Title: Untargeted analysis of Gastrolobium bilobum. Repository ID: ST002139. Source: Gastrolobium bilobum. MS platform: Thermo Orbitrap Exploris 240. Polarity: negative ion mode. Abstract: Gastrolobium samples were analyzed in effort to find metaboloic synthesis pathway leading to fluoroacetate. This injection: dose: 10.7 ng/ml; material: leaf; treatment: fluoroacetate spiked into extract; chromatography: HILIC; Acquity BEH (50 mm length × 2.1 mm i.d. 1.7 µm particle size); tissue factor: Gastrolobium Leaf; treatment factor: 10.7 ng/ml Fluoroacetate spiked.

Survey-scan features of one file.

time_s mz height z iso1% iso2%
12 203.1037 5.9e4 - - -
12 245.0667 5.8e4 - - -
12 416.2045 5.1e4 - - -
12 364.1182 5.0e4 - - -
12 422.2864 4.9e4 - - -
12 422.3040 4.9e4 - - -
12 225.1497 4.8e4 - - -
12 219.0986 5.3e5 - - -
12 447.3076 4.0e5 1 29 -
12 165.0557 3.6e5 - - -
12 430.3175 2.9e5 - - -
12 463.3027 2.3e5 1 25 -
12 99.0200 2.2e5 - - -
12 233.1031 2.0e5 - - -
12 427.2451 1.3e5 - - -
12 259.1186 9.0e4 - - -
12 241.0390 8.7e4 - - -
12 321.1313 8.5e4 - - -
12 287.0446 8.1e4 - - -
12 229.1809 6.8e4 - - -
12 176.0353 6.1e4 - - -
12 407.1702 5.4e4 - - -
12 182.0459 5.2e4 - - -
12 289.1210 4.9e4 - - -
12 241.1561 4.6e4 - - -
12 356.1713 1.4e5 - - -
12 231.0509 1.1e5 - - -
12 349.2021 7.2e4 - - -
12 287.0863 5.9e4 - - -
12 181.0872 4.9e4 - - -
12 372.1665 4.6e4 - - -
12 453.2587 2.2e5 - - -
12 466.1719 1.3e5 - - -
12 241.1445 1.2e5 - - -
12 483.1623 1.1e5 - - -
12 407.2528 9.5e4 - - -
12 345.2031 9.0e4 - - -
12 485.1957 6.5e4 - - -
12 403.1814 5.8e4 - - -
12 419.2766 5.0e4 - - -
12 475.1974 1.7e5 1 29 -
12 458.2397 1.4e5 - - -
12 395.2441 1.4e5 - - -
12 475.0714 1.2e5 - - -
12 439.1909 1.2e5 - - -
12 321.2104 1.1e5 - - -
12 303.1561 1.0e5 - - -
12 171.0300 9.6e4 - - -
12 320.1464 7.4e4 - - -
12 307.1929 5.9e4 - - -
12 465.1684 5.5e4 - - -
12 483.1024 5.8e5 1 26 90
12 331.1876 3.7e5 1 19 -
12 315.2542 3.2e5 1 20 -
12 500.0923 2.2e5 1 28 103
12 186.9199 2.1e5 - - -
12 313.2386 1.3e5 - - -
12 378.2504 1.1e5 - - -
12 473.0734 1.0e5 - - -
12 382.1846 1.0e5 - - -
12 304.1686 9.9e4 - - -
12 195.0663 8.9e4 - - -
12 285.1345 8.5e4 - - -
12 333.1670 6.4e4 - - -
12 319.1876 5.7e4 - - -
12 112.9373 4.6e4 - - -
13 313.2022 3.8e5 1 19 -
13 183.0047 2.9e5 - - -
13 216.0989 2.4e5 - - -
13 135.9710 2.3e5 - - -
13 51.0315 2.0e5 - - -
13 236.0676 1.3e5 - - -
13 249.1496 1.3e5 - - -
13 527.2677 1.0e5 1 38 -
13 207.0775 9.8e4 - - -
13 313.0792 8.8e4 - - -
13 439.1549 7.2e4 - - -
13 99.0281 6.0e4 - - -
13 360.1303 5.3e4 - - -
13 51.1430 4.9e4 - - -
13 495.2567 2.3e5 1 28 42
13 279.0946 2.2e5 - - -
13 227.1289 1.9e5 - - -
13 227.0546 7.4e4 - - -
13 458.2721 6.8e4 - - -
13 573.2728 6.7e4 - - -
13 330.0921 5.9e4 - - -
13 270.0731 5.6e4 - - -
13 543.2416 5.3e4 - - -
13 223.0976 5.1e4 - - -
13 336.1163 4.6e4 - - -
13 314.0130 3.2e5 - - -
13 235.9968 1.4e5 - - -
13 225.1132 1.4e5 - - -
13 332.0221 1.3e5 - - -
13 200.0200 1.1e5 - - -
13 337.2053 1.1e5 - - -
13 239.0561 1.0e5 - - -
13 393.1967 8.0e4 - - -
13 388.1615 7.9e4 - - -
